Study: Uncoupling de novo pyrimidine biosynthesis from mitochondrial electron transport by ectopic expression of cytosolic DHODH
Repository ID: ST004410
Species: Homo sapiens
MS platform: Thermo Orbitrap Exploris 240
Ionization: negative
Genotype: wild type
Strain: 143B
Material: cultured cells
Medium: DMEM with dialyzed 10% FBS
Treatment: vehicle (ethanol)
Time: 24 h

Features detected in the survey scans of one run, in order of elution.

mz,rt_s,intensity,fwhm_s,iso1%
744.555,71,2.6e5,13,-
764.523,71,2.4e5,6,-
388.159,71,3.0e5,8,-
847.590,71,3.0e5,8,-
848.601,71,2.9e5,11,-
751.547,71,2.6e5,8,-
353.200,72,4.6e5,14,-
309.174,72,4.0e5,7,-
277.145,72,3.6e5,10,-
294.982,72,3.2e5,7,-
326.188,72,2.9e5,13,-
323.186,72,2.7e5,11,-
388.252,72,2.6e5,9,-
60.009,72,2.6e5,21,-
327.233,72,2.0e5,13,-
297.153,73,1.1e6,13,24
340.203,73,2.1e5,12,-
87.009,73,2.0e5,13,-
599.359,73,1.4e5,5,-
265.148,74,1.7e6,12,-
451.306,74,9.0e5,15,40
311.169,75,1.9e6,15,28
325.184,75,1.4e6,15,-
284.268,75,1.3e6,41,-
253.217,75,8.1e5,15,20
251.096,75,7.7e5,10,-
218.986,75,4.7e5,7,-
269.212,75,4.0e5,19,-
279.233,75,3.8e5,15,-
269.249,75,3.7e5,15,-
555.272,75,3.5e5,16,-
296.114,75,2.7e5,9,-
317.139,75,2.3e5,10,-
230.986,75,2.1e5,6,-
249.186,75,1.9e5,9,-
250.145,76,1.5e6,12,19
248.080,76,4.5e5,11,-
393.228,76,4.4e5,14,-
195.139,76,3.4e5,11,-
465.286,76,3.4e5,13,-
